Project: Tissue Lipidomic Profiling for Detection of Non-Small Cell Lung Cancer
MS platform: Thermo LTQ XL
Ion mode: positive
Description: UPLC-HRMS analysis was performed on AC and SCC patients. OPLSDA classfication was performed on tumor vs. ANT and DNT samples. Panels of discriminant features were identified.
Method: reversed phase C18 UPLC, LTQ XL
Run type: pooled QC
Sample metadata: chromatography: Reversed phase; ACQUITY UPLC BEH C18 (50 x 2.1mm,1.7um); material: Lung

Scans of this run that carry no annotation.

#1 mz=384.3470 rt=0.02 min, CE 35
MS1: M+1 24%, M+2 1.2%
338.3419 100

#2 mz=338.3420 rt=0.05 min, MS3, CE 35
135.1166 5
149.1323 5
163.1481 4
177.1637 4
191.1794 3
226.2168 3
240.2323 4
254.2481 4
268.2639 3
282.2795 4
303.3049 75
321.3153 100

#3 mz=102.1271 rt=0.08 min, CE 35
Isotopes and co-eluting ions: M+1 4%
60.0802 4
102.1273 100

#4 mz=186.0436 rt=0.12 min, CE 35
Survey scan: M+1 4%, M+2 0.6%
84.9592 81
125.9860 100
145.0170 37

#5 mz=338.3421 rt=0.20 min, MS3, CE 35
135.1166 4
149.1323 5
163.1481 5
226.2168 4
240.2324 5
254.2480 4
268.2638 4
282.2795 4
303.3049 76
321.3153 100

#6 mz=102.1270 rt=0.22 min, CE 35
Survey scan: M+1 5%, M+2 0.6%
60.0802 5
102.1273 100

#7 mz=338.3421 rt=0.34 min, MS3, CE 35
135.1166 4
149.1324 5
163.1481 5
177.1640 3
226.2168 3
240.2324 4
254.2483 4
268.2639 4
282.2793 3
303.3050 76
321.3154 100

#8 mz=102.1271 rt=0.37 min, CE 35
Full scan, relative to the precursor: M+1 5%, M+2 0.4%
60.0802 5
102.1274 100

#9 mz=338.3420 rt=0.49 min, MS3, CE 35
135.1165 5
149.1324 5
163.1481 4
177.1637 3
198.1611 4
226.2167 4
240.2324 4
254.2480 4
268.2637 4
283.7477 3
303.3048 78
321.3154 100

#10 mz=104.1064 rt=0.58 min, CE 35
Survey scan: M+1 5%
60.0801 1
104.1065 100

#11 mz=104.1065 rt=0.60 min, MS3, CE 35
50.0598 2
50.3633 2
50.9403 2
50.9931 2
54.0700 2
58.6553 2
58.9397 1
59.2272 2
65.4963 2
66.1351 3
70.2230 2
70.5051 2
70.9251 2
70.9374 3
72.1753 2
74.2598 2
74.9383 2
75.8600 2
78.2079 2
79.6300 2
81.8694 2
83.4780 2
84.7856 2
89.4847 2
92.3922 2
104.1064 100

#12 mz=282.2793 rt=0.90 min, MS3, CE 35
66.1352 5
67.2604 4
67.5400 4
70.9374 5
74.2243 4
78.9780 4
87.3737 4
88.9103 5
95.0848 5
100.0751 17
103.0374 4
104.7476 4
108.0793 4
111.6684 5
121.1008 9
135.1163 6
159.2042 5
177.3976 4
189.3220 5
189.3309 7
189.3393 7
189.3436 6
189.3519 6
189.3604 6
189.3702 6
198.1614 15
200.0474 13
203.4209 4
211.2061 7
252.2685 85
264.1453 5
264.2446 4
264.2686 100
265.0093 4
265.2527 14
282.2787 5
